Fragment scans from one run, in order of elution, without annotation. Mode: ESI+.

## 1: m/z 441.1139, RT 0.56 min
m/z 110.0613, Int. 18
m/z 138.0551, Int. 100
m/z 139.0391, Int. 45
m/z 140.0706, Int. 22
m/z 152.0727, Int. 13
m/z 166.0500, Int. 81
m/z 196.0606, Int. 44
m/z 203.0731, Int. 18
m/z 208.0634, Int. 17
m/z 230.0847, Int. 14
m/z 258.0803, Int. 19
m/z 276.0869, Int. 19
m/z 304.0869, Int. 22
m/z 359.0927, Int. 17

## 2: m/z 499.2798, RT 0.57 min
m/z 84.0812, Int. 1
m/z 85.0768, Int. 2
m/z 88.1131, Int. 2
m/z 150.0569, Int. 2
m/z 176.0920, Int. 9
m/z 178.0862, Int. 4
m/z 214.1438, Int. 8
m/z 232.1544, Int. 100
m/z 233.1577, Int. 14
m/z 250.1198, Int. 21
m/z 250.1647, Int. 54
m/z 251.1230, Int. 3
m/z 251.1724, Int. 7

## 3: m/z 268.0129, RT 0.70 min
m/z 116.9662, Int. 26
m/z 130.9818, Int. 73
m/z 136.0635, Int. 23
m/z 155.0016, Int. 38
m/z 173.0122, Int. 67
m/z 181.0607, Int. 22
m/z 186.9913, Int. 44
m/z 196.9923, Int. 22
m/z 201.0070, Int. 38
m/z 205.0020, Int. 22
m/z 219.0177, Int. 63
m/z 244.9967, Int. 80
m/z 250.9665, Int. 19
m/z 263.0072, Int. 100

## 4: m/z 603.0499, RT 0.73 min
m/z 155.0020, Int. 9
m/z 173.0123, Int. 15
m/z 175.0278, Int. 14
m/z 186.9913, Int. 16
m/z 201.0070, Int. 45
m/z 219.0178, Int. 67
m/z 237.0282, Int. 14
m/z 244.9968, Int. 68
m/z 263.0071, Int. 100
m/z 264.0101, Int. 8
m/z 281.1491, Int. 15
m/z 371.0282, Int. 8
m/z 415.0186, Int. 40
m/z 416.0231, Int. 9

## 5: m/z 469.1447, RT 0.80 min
m/z 110.0613, Int. 26
m/z 138.0551, Int. 100
m/z 152.0708, Int. 47
m/z 166.0501, Int. 71
m/z 203.0735, Int. 18
m/z 208.0608, Int. 55
m/z 230.0849, Int. 20
m/z 258.0802, Int. 42
m/z 259.0723, Int. 18
m/z 276.0917, Int. 23
m/z 305.0840, Int. 57
m/z 314.0688, Int. 14
m/z 317.0809, Int. 20
m/z 359.0937, Int. 16

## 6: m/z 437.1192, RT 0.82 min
m/z 110.0615, Int. 19
m/z 138.0551, Int. 55
m/z 149.0257, Int. 16
m/z 150.0569, Int. 22
m/z 152.0727, Int. 26
m/z 166.0500, Int. 100
m/z 203.0730, Int. 18
m/z 208.0613, Int. 36
m/z 230.0846, Int. 19
m/z 258.0759, Int. 34
m/z 276.0909, Int. 18
m/z 286.0759, Int. 16
m/z 290.1066, Int. 22
m/z 331.0976, Int. 14

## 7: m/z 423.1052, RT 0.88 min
m/z 110.0602, Int. 15
m/z 111.0453, Int. 9
m/z 123.0453, Int. 9
m/z 138.0551, Int. 50
m/z 139.0391, Int. 43
m/z 140.0706, Int. 8
m/z 166.0500, Int. 100
m/z 167.0556, Int. 10
m/z 175.0751, Int. 16
m/z 203.0706, Int. 31
m/z 216.0690, Int. 13
m/z 230.0852, Int. 9
m/z 258.0763, Int. 15
m/z 276.0908, Int. 14

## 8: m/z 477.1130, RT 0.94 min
m/z 160.0390, Int. 3
m/z 161.0209, Int. 100
m/z 162.0264, Int. 3
m/z 193.0498, Int. 5
m/z 234.0372, Int. 37
m/z 235.0427, Int. 3
m/z 266.0681, Int. 19
m/z 330.0997, Int. 15
m/z 331.0851, Int. 14
m/z 340.0865, Int. 12
m/z 368.0786, Int. 3
m/z 386.0906, Int. 5
m/z 404.0952, Int. 48
m/z 405.1055, Int. 16

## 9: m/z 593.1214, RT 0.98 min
m/z 87.0350, Int. 4
m/z 91.0583, Int. 5
m/z 171.7863, Int. 6
m/z 185.0422, Int. 72
m/z 186.0474, Int. 6
m/z 203.0555, Int. 20
m/z 231.0510, Int. 27
m/z 241.0051, Int. 5
m/z 329.1709, Int. 5
m/z 343.7418, Int. 4
m/z 382.0746, Int. 100
m/z 383.0848, Int. 14
m/z 384.4314, Int. 5

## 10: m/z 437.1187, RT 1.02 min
m/z 110.0600, Int. 19
m/z 138.0550, Int. 54
m/z 139.0406, Int. 11
m/z 149.0251, Int. 10
m/z 150.0568, Int. 14
m/z 152.0709, Int. 15
m/z 163.0392, Int. 46
m/z 166.0500, Int. 100
m/z 167.0552, Int. 14
m/z 208.0612, Int. 15
m/z 258.0798, Int. 14
m/z 276.0905, Int. 10
m/z 290.1017, Int. 17
m/z 318.1027, Int. 18

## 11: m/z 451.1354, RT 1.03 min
m/z 138.0548, Int. 47
m/z 140.0701, Int. 27
m/z 147.0460, Int. 60
m/z 150.0572, Int. 25
m/z 166.0501, Int. 100
m/z 196.0606, Int. 42
m/z 230.0850, Int. 22
m/z 238.0744, Int. 25
m/z 241.0053, Int. 18
m/z 258.0758, Int. 37
m/z 260.9879, Int. 24
m/z 261.0573, Int. 19
m/z 290.1068, Int. 18
m/z 327.0655, Int. 18

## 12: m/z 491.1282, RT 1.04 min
m/z 160.0383, Int. 7
m/z 161.0209, Int. 42
m/z 163.0408, Int. 7
m/z 166.0528, Int. 7
m/z 168.0309, Int. 8
m/z 192.0658, Int. 14
m/z 285.0774, Int. 4
m/z 329.0895, Int. 18
m/z 330.0946, Int. 28
m/z 340.0810, Int. 8
m/z 386.0922, Int. 5
m/z 403.1168, Int. 13
m/z 418.1113, Int. 100
m/z 419.1216, Int. 18

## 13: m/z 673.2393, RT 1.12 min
m/z 144.0821, Int. 2
m/z 146.0601, Int. 24
m/z 147.0652, Int. 2
m/z 163.0404, Int. 1
m/z 178.8268, Int. 2
m/z 184.0746, Int. 1
m/z 188.0708, Int. 100
m/z 189.0740, Int. 13
m/z 205.0975, Int. 35
m/z 206.1038, Int. 5
m/z 239.2818, Int. 1
m/z 310.1368, Int. 1
m/z 390.0854, Int. 1

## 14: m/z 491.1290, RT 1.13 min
m/z 160.0393, Int. 15
m/z 161.0212, Int. 38
m/z 163.0411, Int. 12
m/z 192.0647, Int. 10
m/z 298.0720, Int. 4
m/z 329.0845, Int. 34
m/z 330.0948, Int. 42
m/z 331.1025, Int. 14
m/z 340.0872, Int. 23
m/z 386.0908, Int. 6
m/z 403.1137, Int. 8
m/z 418.1115, Int. 100
m/z 419.1145, Int. 29
m/z 491.1294, Int. 35

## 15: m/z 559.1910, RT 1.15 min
m/z 99.0925, Int. 1
m/z 118.0664, Int. 2
m/z 132.0820, Int. 1
m/z 138.8245, Int. 1
m/z 144.0826, Int. 2
m/z 146.0601, Int. 18
m/z 147.0648, Int. 2
m/z 159.0934, Int. 2
m/z 166.0518, Int. 2
m/z 188.0707, Int. 100
m/z 189.0739, Int. 11
m/z 205.0974, Int. 28
m/z 206.1021, Int. 1
m/z 232.1471, Int. 2

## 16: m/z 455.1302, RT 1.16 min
m/z 96.0455, Int. 9
m/z 110.0600, Int. 18
m/z 138.0551, Int. 100
m/z 139.0407, Int. 10
m/z 140.0720, Int. 11
m/z 152.0725, Int. 7
m/z 163.0391, Int. 35
m/z 166.0500, Int. 64
m/z 196.0607, Int. 24
m/z 208.0636, Int. 9
m/z 258.0797, Int. 9
m/z 276.0906, Int. 8
m/z 294.0944, Int. 91
m/z 304.0872, Int. 11

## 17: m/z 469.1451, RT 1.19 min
m/z 110.0601, Int. 19
m/z 138.0550, Int. 100
m/z 139.0388, Int. 10
m/z 140.0683, Int. 55
m/z 152.0707, Int. 22
m/z 166.0500, Int. 73
m/z 203.0703, Int. 15
m/z 208.0605, Int. 31
m/z 230.0809, Int. 17
m/z 258.0758, Int. 39
m/z 276.0857, Int. 16
m/z 290.1029, Int. 20
m/z 314.0648, Int. 15
m/z 346.0930, Int. 17

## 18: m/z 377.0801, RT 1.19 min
m/z 140.0685, Int. 8
m/z 147.0459, Int. 1
m/z 152.0358, Int. 4
m/z 163.0414, Int. 6
m/z 169.0283, Int. 1
m/z 180.0293, Int. 100
m/z 181.0329, Int. 11
m/z 185.0234, Int. 2
m/z 198.0397, Int. 13
m/z 215.0527, Int. 9
m/z 217.0842, Int. 1
m/z 232.9313, Int. 1
m/z 233.0286, Int. 2
m/z 249.0639, Int. 2

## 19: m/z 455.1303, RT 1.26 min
m/z 110.0612, Int. 13
m/z 138.0550, Int. 76
m/z 139.0409, Int. 8
m/z 140.0720, Int. 8
m/z 152.0724, Int. 8
m/z 166.0499, Int. 53
m/z 178.0518, Int. 7
m/z 196.0632, Int. 19
m/z 208.0609, Int. 14
m/z 258.0805, Int. 10
m/z 276.0865, Int. 11
m/z 294.0943, Int. 100
m/z 295.1032, Int. 7
m/z 304.0862, Int. 8

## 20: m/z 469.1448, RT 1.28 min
m/z 110.0601, Int. 20
m/z 138.0551, Int. 100
m/z 140.0683, Int. 48
m/z 152.0707, Int. 16
m/z 166.0500, Int. 53
m/z 203.0704, Int. 18
m/z 208.0608, Int. 26
m/z 230.0815, Int. 19
m/z 258.0759, Int. 39
m/z 276.0859, Int. 15
m/z 290.1025, Int. 20
m/z 314.0708, Int. 12
m/z 317.0767, Int. 10
m/z 346.0992, Int. 11

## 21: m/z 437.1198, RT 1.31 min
m/z 110.0602, Int. 13
m/z 123.0453, Int. 7
m/z 138.0550, Int. 44
m/z 139.0390, Int. 12
m/z 149.0255, Int. 5
m/z 166.0500, Int. 100
m/z 167.0542, Int. 9
m/z 175.0775, Int. 6
m/z 194.0474, Int. 5
m/z 203.0703, Int. 11
m/z 208.0638, Int. 6
m/z 230.0845, Int. 7
m/z 258.0758, Int. 9
m/z 276.0911, Int. 6

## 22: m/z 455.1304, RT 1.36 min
m/z 110.0613, Int. 17
m/z 138.0551, Int. 100
m/z 139.0394, Int. 13
m/z 139.0602, Int. 11
m/z 140.0723, Int. 9
m/z 152.0720, Int. 8
m/z 166.0500, Int. 83
m/z 178.0521, Int. 10
m/z 196.0634, Int. 22
m/z 203.0727, Int. 7
m/z 208.0606, Int. 17
m/z 258.0798, Int. 9
m/z 276.0906, Int. 10
m/z 304.0869, Int. 8

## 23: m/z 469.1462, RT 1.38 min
m/z 110.0601, Int. 18
m/z 138.0550, Int. 100
m/z 139.0583, Int. 10
m/z 152.0728, Int. 20
m/z 166.0501, Int. 72
m/z 167.0538, Int. 10
m/z 196.0604, Int. 20
m/z 208.0607, Int. 35
m/z 224.0560, Int. 11
m/z 230.0819, Int. 10
m/z 238.0715, Int. 10
m/z 258.0758, Int. 24
m/z 290.1021, Int. 11
m/z 317.0770, Int. 12

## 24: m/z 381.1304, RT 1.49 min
m/z 110.0601, Int. 22
m/z 138.0550, Int. 100
m/z 139.0405, Int. 5
m/z 139.0594, Int. 6
m/z 166.0525, Int. 11
m/z 171.0311, Int. 3
m/z 173.0729, Int. 3
m/z 219.0765, Int. 52
m/z 220.0819, Int. 4
m/z 232.9313, Int. 4
m/z 258.0786, Int. 4
m/z 281.0159, Int. 3
m/z 290.1060, Int. 5
m/z 309.1843, Int. 3

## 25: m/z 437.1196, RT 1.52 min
m/z 110.0602, Int. 14
m/z 111.0453, Int. 4
m/z 122.0614, Int. 4
m/z 123.0453, Int. 4
m/z 138.0550, Int. 46
m/z 139.0389, Int. 15
m/z 149.0251, Int. 7
m/z 150.0566, Int. 4
m/z 166.0500, Int. 100
m/z 167.0534, Int. 9
m/z 194.0478, Int. 6
m/z 203.0737, Int. 5
m/z 258.0798, Int. 6
m/z 276.0912, Int. 4

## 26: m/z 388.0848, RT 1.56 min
m/z 89.0398, Int. 1
m/z 110.0602, Int. 2
m/z 117.0338, Int. 1
m/z 135.0443, Int. 4
m/z 138.0550, Int. 6
m/z 145.0286, Int. 6
m/z 163.0391, Int. 100
m/z 164.0425, Int. 12
m/z 166.0501, Int. 11
m/z 167.0560, Int. 1
m/z 171.0112, Int. 5

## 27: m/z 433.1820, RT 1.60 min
m/z 97.0292, Int. 5
m/z 127.0401, Int. 9
m/z 135.0455, Int. 7
m/z 138.0566, Int. 25
m/z 140.0698, Int. 6
m/z 145.0300, Int. 8
m/z 163.0390, Int. 89
m/z 164.0444, Int. 7
m/z 166.0500, Int. 100
m/z 167.0547, Int. 5
m/z 194.0478, Int. 20
m/z 213.0682, Int. 7
m/z 231.0108, Int. 31
m/z 259.0748, Int. 6

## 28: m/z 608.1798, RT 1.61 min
m/z 97.0295, Int. 22
m/z 130.0511, Int. 30
m/z 163.0407, Int. 13
m/z 171.0112, Int. 100
m/z 197.0288, Int. 23
m/z 208.0607, Int. 85
m/z 238.0713, Int. 78
m/z 256.0857, Int. 27
m/z 280.0654, Int. 17
m/z 308.0613, Int. 14
m/z 315.0540, Int. 35
m/z 317.0833, Int. 20
m/z 343.0502, Int. 27
m/z 524.1429, Int. 27

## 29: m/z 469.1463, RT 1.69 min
m/z 110.0602, Int. 15
m/z 111.0442, Int. 8
m/z 138.0551, Int. 100
m/z 139.0603, Int. 9
m/z 140.0684, Int. 15
m/z 166.0501, Int. 63
m/z 167.0541, Int. 7
m/z 175.0779, Int. 7
m/z 196.0608, Int. 9
m/z 203.0701, Int. 13
m/z 208.0615, Int. 7
m/z 230.0815, Int. 11
m/z 258.0758, Int. 29
m/z 290.1022, Int. 12

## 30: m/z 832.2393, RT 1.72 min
m/z 185.0426, Int. 4
m/z 188.0318, Int. 6
m/z 350.0240, Int. 3
m/z 350.0439, Int. 4
m/z 350.0849, Int. 100
m/z 351.0883, Int. 16
m/z 366.0797, Int. 16

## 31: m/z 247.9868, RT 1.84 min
m/z 84.9599, Int. 100
m/z 100.1126, Int. 2
m/z 102.9703, Int. 21
m/z 112.1132, Int. 3
m/z 120.9808, Int. 9
m/z 124.0871, Int. 19
m/z 125.0913, Int. 2
m/z 129.1396, Int. 1
m/z 136.1122, Int. 9
m/z 147.0441, Int. 12
m/z 160.0370, Int. 8
m/z 210.0107, Int. 3
m/z 225.9831, Int. 3
m/z 247.9864, Int. 7

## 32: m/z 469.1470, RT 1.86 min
m/z 110.0601, Int. 15
m/z 111.0441, Int. 6
m/z 113.0961, Int. 14
m/z 138.0551, Int. 83
m/z 139.0584, Int. 11
m/z 145.0629, Int. 11
m/z 166.0500, Int. 100
m/z 167.0535, Int. 14
m/z 171.0656, Int. 7
m/z 194.0450, Int. 13
m/z 200.0760, Int. 5
m/z 226.0713, Int. 22
m/z 257.0992, Int. 5
m/z 258.0797, Int. 5

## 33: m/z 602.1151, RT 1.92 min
m/z 131.0016, Int. 6
m/z 147.0442, Int. 50
m/z 148.0475, Int. 9
m/z 150.9916, Int. 7
m/z 160.0370, Int. 7
m/z 169.0262, Int. 16
m/z 177.0072, Int. 7
m/z 231.0113, Int. 32
m/z 239.0233, Int. 7
m/z 248.0529, Int. 100
m/z 249.0561, Int. 13
m/z 264.9867, Int. 9
m/z 377.0480, Int. 15
m/z 454.9985, Int. 9

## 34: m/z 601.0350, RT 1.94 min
m/z 131.0018, Int. 12
m/z 147.0442, Int. 100
m/z 150.9915, Int. 17
m/z 158.9967, Int. 13
m/z 169.0284, Int. 12
m/z 177.0072, Int. 16
m/z 231.0114, Int. 21
m/z 239.0235, Int. 17
m/z 248.0529, Int. 81
m/z 257.0331, Int. 11
m/z 264.9864, Int. 20
m/z 377.0475, Int. 12
m/z 436.9880, Int. 11
m/z 454.9982, Int. 32

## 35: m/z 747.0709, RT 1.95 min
m/z 119.0491, Int. 8
m/z 147.0442, Int. 100
m/z 148.0476, Int. 10
m/z 158.9964, Int. 8
m/z 166.0499, Int. 16
m/z 178.0501, Int. 39
m/z 194.0449, Int. 18
m/z 196.0607, Int. 16
m/z 212.0553, Int. 8
m/z 239.0230, Int. 22
m/z 257.0332, Int. 11
m/z 297.0273, Int. 7
m/z 393.0132, Int. 7
m/z 411.0227, Int. 9

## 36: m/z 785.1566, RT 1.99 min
m/z 176.0320, Int. 35
m/z 185.0422, Int. 100
m/z 240.0181, Int. 45
m/z 254.0336, Int. 52
m/z 258.0283, Int. 32
m/z 262.0021, Int. 30
m/z 270.0282, Int. 43
m/z 272.0442, Int. 36
m/z 280.0127, Int. 46
m/z 282.0283, Int. 33
m/z 294.0282, Int. 73
m/z 312.0385, Int. 46
m/z 429.0608, Int. 32
m/z 485.0505, Int. 50

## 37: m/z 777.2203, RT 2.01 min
m/z 137.0471, Int. 5
m/z 153.0544, Int. 5
m/z 166.0499, Int. 88
m/z 167.0533, Int. 8
m/z 181.0369, Int. 13
m/z 194.0448, Int. 100
m/z 195.0483, Int. 12
m/z 196.0605, Int. 59
m/z 197.0638, Int. 6
m/z 212.0553, Int. 37
m/z 213.0588, Int. 5
m/z 224.0555, Int. 92
m/z 225.0593, Int. 12
m/z 242.0658, Int. 22

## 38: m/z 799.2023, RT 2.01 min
m/z 166.0500, Int. 3
m/z 169.0473, Int. 3
m/z 185.0421, Int. 86
m/z 186.0455, Int. 7
m/z 191.0553, Int. 15
m/z 203.0525, Int. 17
m/z 209.9847, Int. 3
m/z 231.0475, Int. 51
m/z 232.0510, Int. 4
m/z 396.0901, Int. 15
m/z 397.0931, Int. 3
m/z 409.0974, Int. 3
m/z 426.1007, Int. 100
m/z 427.1038, Int. 21

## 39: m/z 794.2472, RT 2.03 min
m/z 85.0285, Int. 3
m/z 137.0472, Int. 3
m/z 153.0544, Int. 5
m/z 166.0500, Int. 18
m/z 181.0369, Int. 11
m/z 194.0448, Int. 19
m/z 195.0486, Int. 2
m/z 196.0605, Int. 61
m/z 197.0639, Int. 7
m/z 212.0554, Int. 12
m/z 224.0555, Int. 100
m/z 225.0592, Int. 13
m/z 242.0659, Int. 51
m/z 243.0691, Int. 6

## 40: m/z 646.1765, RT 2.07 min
m/z 110.0602, Int. 18
m/z 128.0707, Int. 5
m/z 145.0303, Int. 2
m/z 166.0502, Int. 2
m/z 177.0548, Int. 5
m/z 196.0608, Int. 4
m/z 202.9895, Int. 2
m/z 224.0556, Int. 5
m/z 242.0662, Int. 3
m/z 254.1021, Int. 3
m/z 287.0547, Int. 100
m/z 288.0583, Int. 18
m/z 289.0649, Int. 2
m/z 646.1774, Int. 3

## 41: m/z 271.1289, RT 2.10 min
m/z 84.9605, Int. 12
m/z 110.0612, Int. 12
m/z 138.0551, Int. 26
m/z 150.0552, Int. 35
m/z 165.0443, Int. 12
m/z 166.0500, Int. 78
m/z 178.0500, Int. 95
m/z 186.0311, Int. 15
m/z 200.0287, Int. 14
m/z 209.0342, Int. 100
m/z 218.0396, Int. 51
m/z 240.0178, Int. 60
m/z 252.0189, Int. 17
m/z 258.0285, Int. 45

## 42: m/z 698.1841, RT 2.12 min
m/z 160.0378, Int. 11
m/z 166.0500, Int. 29
m/z 194.0147, Int. 18
m/z 194.0471, Int. 8
m/z 210.0151, Int. 13
m/z 212.0256, Int. 8
m/z 214.0175, Int. 10
m/z 240.0180, Int. 60
m/z 248.0529, Int. 100
m/z 249.0581, Int. 10
m/z 258.0291, Int. 52
m/z 360.0453, Int. 18
m/z 385.1077, Int. 16
m/z 473.1180, Int. 41

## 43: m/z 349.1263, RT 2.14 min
m/z 181.9900, Int. 6
m/z 183.9904, Int. 7
m/z 202.0010, Int. 5
m/z 209.9850, Int. 16
m/z 210.9877, Int. 7
m/z 228.9518, Int. 6
m/z 239.9998, Int. 6
m/z 243.9748, Int. 15
m/z 255.9902, Int. 5
m/z 265.9743, Int. 5
m/z 285.9855, Int. 15
m/z 309.0012, Int. 5
m/z 327.0122, Int. 6
m/z 349.1262, Int. 100

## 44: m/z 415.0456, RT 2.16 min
m/z 84.9598, Int. 100
m/z 102.9702, Int. 17
m/z 123.1168, Int. 10
m/z 159.0653, Int. 10
m/z 215.0229, Int. 10
m/z 216.1232, Int. 34
m/z 222.9916, Int. 21
m/z 240.0180, Int. 43
m/z 241.0018, Int. 27
m/z 258.0283, Int. 31
m/z 268.0126, Int. 53
m/z 286.0230, Int. 22
m/z 387.0497, Int. 8
m/z 415.0453, Int. 10

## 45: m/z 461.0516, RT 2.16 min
m/z 84.9598, Int. 100
m/z 102.9703, Int. 20
m/z 166.0499, Int. 29
m/z 194.0126, Int. 21
m/z 208.9995, Int. 19
m/z 212.0230, Int. 20
m/z 224.0232, Int. 75
m/z 228.0178, Int. 15
m/z 240.0179, Int. 63
m/z 242.0336, Int. 44
m/z 258.0283, Int. 44
m/z 268.0125, Int. 17
m/z 277.9967, Int. 72
m/z 296.0073, Int. 53

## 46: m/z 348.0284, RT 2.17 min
m/z 151.9794, Int. 14
m/z 164.0343, Int. 11
m/z 181.9899, Int. 31
m/z 209.9849, Int. 100
m/z 210.9876, Int. 12
m/z 212.0012, Int. 15
m/z 212.9853, Int. 13
m/z 221.9851, Int. 19
m/z 237.9796, Int. 20
m/z 239.9960, Int. 37
m/z 255.9902, Int. 36
m/z 265.9744, Int. 35
m/z 307.0004, Int. 22
m/z 325.0116, Int. 11

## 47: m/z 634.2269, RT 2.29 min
m/z 93.0336, Int. 12
m/z 106.0414, Int. 6
m/z 121.0649, Int. 13
m/z 125.0598, Int. 7
m/z 149.0598, Int. 40
m/z 150.0633, Int. 3
m/z 153.0911, Int. 13
m/z 177.0547, Int. 33
m/z 181.0860, Int. 27
m/z 198.0527, Int. 11
m/z 209.0810, Int. 100
m/z 210.0845, Int. 15
m/z 216.0634, Int. 24
m/z 327.1917, Int. 4

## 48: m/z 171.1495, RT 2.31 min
m/z 83.0867, Int. 9
m/z 88.9538, Int. 22
m/z 89.0721, Int. 50
m/z 99.0047, Int. 9
m/z 107.9520, Int. 7
m/z 111.0456, Int. 13
m/z 122.0211, Int. 47
m/z 130.9684, Int. 19
m/z 132.0056, Int. 19
m/z 148.9795, Int. 41
m/z 149.9430, Int. 10
m/z 150.0166, Int. 100
m/z 155.0728, Int. 12
m/z 171.1521, Int. 62

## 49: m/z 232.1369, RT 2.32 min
m/z 84.9596, Int. 3
m/z 88.0216, Int. 5
m/z 89.0598, Int. 4
m/z 101.0597, Int. 3
m/z 111.0441, Int. 17
m/z 115.0576, Int. 8
m/z 129.0547, Int. 6
m/z 155.0703, Int. 31
m/z 158.1000, Int. 41
m/z 159.1039, Int. 4
m/z 173.0810, Int. 45
m/z 199.0963, Int. 7
m/z 217.1073, Int. 100
m/z 232.1366, Int. 43

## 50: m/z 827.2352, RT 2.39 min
m/z 95.0104, Int. 13
m/z 96.0182, Int. 13
m/z 113.0208, Int. 17
m/z 127.0366, Int. 14
m/z 141.0523, Int. 13
m/z 157.0473, Int. 19
m/z 169.0472, Int. 25
m/z 185.0421, Int. 37
m/z 231.0476, Int. 28
m/z 246.0371, Int. 25
m/z 379.0876, Int. 36
m/z 409.0981, Int. 100
m/z 410.1033, Int. 31
m/z 440.1162, Int. 29

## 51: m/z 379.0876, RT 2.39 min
m/z 83.0105, Int. 18
m/z 95.0104, Int. 50
m/z 96.0182, Int. 40
m/z 97.0261, Int. 57
m/z 113.0210, Int. 62
m/z 125.0210, Int. 43
m/z 127.0366, Int. 52
m/z 139.0364, Int. 13
m/z 141.0523, Int. 51
m/z 157.0472, Int. 40
m/z 169.0472, Int. 100
m/z 203.0528, Int. 12
m/z 216.0274, Int. 13
m/z 379.0872, Int. 23

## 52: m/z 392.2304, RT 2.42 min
m/z 86.0972, Int. 4
m/z 136.0619, Int. 11
m/z 149.0234, Int. 41
m/z 150.0267, Int. 7
m/z 166.0523, Int. 3
m/z 167.0364, Int. 4
m/z 235.1112, Int. 1
m/z 287.0550, Int. 6
m/z 360.1396, Int. 3
m/z 360.1608, Int. 4
m/z 360.2034, Int. 100
m/z 361.2063, Int. 28
m/z 362.2153, Int. 1
m/z 392.2294, Int. 18

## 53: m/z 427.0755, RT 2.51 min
m/z 86.0970, Int. 4
m/z 136.0772, Int. 4
m/z 161.0211, Int. 100
m/z 162.0264, Int. 10
m/z 216.0281, Int. 3
m/z 234.0414, Int. 11
m/z 237.0101, Int. 4
m/z 262.0318, Int. 27
m/z 267.1201, Int. 39
m/z 287.0602, Int. 10
m/z 356.0809, Int. 13
m/z 374.0963, Int. 11
m/z 418.0847, Int. 4
m/z 427.0759, Int. 36

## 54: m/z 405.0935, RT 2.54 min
m/z 110.0601, Int. 16
m/z 111.0440, Int. 14
m/z 120.0821, Int. 4
m/z 122.0614, Int. 6
m/z 123.0455, Int. 6
m/z 138.0551, Int. 37
m/z 139.0390, Int. 97
m/z 140.0426, Int. 8
m/z 156.0788, Int. 7
m/z 166.0500, Int. 100
m/z 167.0538, Int. 10
m/z 194.0471, Int. 5
m/z 271.0642, Int. 7
m/z 373.0641, Int. 11

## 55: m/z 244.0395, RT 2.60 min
m/z 86.0971, Int. 2
m/z 123.0810, Int. 1
m/z 125.0972, Int. 1
m/z 154.1249, Int. 2
m/z 166.0516, Int. 2
m/z 169.0875, Int. 3
m/z 179.9969, Int. 19
m/z 186.1508, Int. 2
m/z 189.1134, Int. 1
m/z 197.0150, Int. 4
m/z 198.0074, Int. 100
m/z 199.0106, Int. 7
m/z 216.0181, Int. 13
m/z 221.0263, Int. 6

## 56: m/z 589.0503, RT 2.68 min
m/z 98.9764, Int. 6
m/z 213.0396, Int. 4
m/z 341.0032, Int. 4
m/z 359.0070, Int. 13
m/z 360.0143, Int. 3
m/z 377.0183, Int. 100
m/z 378.0222, Int. 17
m/z 395.0289, Int. 26
m/z 396.0403, Int. 5
m/z 419.0348, Int. 4
m/z 503.0488, Int. 23
m/z 504.0609, Int. 6
m/z 521.0696, Int. 5
m/z 527.0479, Int. 9

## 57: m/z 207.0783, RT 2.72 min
m/z 84.9598, Int. 37
m/z 95.0492, Int. 2
m/z 102.9703, Int. 8
m/z 110.0601, Int. 2
m/z 120.9808, Int. 3
m/z 125.9863, Int. 7
m/z 143.9969, Int. 16
m/z 149.0598, Int. 3
m/z 162.0076, Int. 2
m/z 166.0500, Int. 100
m/z 167.0534, Int. 11

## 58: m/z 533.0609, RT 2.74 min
m/z 166.0497, Int. 3
m/z 287.0545, Int. 10
m/z 325.0084, Int. 3
m/z 343.0124, Int. 14
m/z 344.0155, Int. 3
m/z 361.0233, Int. 100
m/z 362.0266, Int. 18
m/z 379.0339, Int. 19
m/z 380.0382, Int. 4
m/z 429.0486, Int. 3
m/z 469.0432, Int. 3
m/z 487.0547, Int. 31
m/z 488.0581, Int. 7
m/z 505.0644, Int. 6

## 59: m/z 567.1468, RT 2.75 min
m/z 95.0501, Int. 3
m/z 110.0601, Int. 10
m/z 122.0600, Int. 5
m/z 123.0454, Int. 3
m/z 127.0390, Int. 6
m/z 138.0550, Int. 28
m/z 139.0601, Int. 2
m/z 154.0523, Int. 2
m/z 166.0500, Int. 100
m/z 167.0535, Int. 12
m/z 177.0328, Int. 8
m/z 194.0449, Int. 25
m/z 195.0509, Int. 3
m/z 447.3470, Int. 4

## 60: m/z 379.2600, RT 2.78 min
m/z 136.0619, Int. 100
m/z 137.0666, Int. 4
m/z 152.0707, Int. 7
m/z 163.0394, Int. 8
m/z 234.1895, Int. 3
m/z 260.1649, Int. 7
m/z 278.1745, Int. 24
m/z 279.1778, Int. 6
m/z 310.1683, Int. 5
m/z 310.2007, Int. 93
m/z 311.2041, Int. 22
m/z 347.2321, Int. 7
m/z 348.2032, Int. 17
m/z 379.2597, Int. 62

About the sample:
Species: Zea mays
MS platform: Q-Exactive
Preparation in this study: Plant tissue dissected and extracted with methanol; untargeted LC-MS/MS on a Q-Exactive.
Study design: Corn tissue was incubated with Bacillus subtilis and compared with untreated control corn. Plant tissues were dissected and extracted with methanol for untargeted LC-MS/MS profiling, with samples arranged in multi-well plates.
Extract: methanol
Treatment: untreated control
Material: corn plant tissue
Dataset: Corn-Bacillus Interaction V
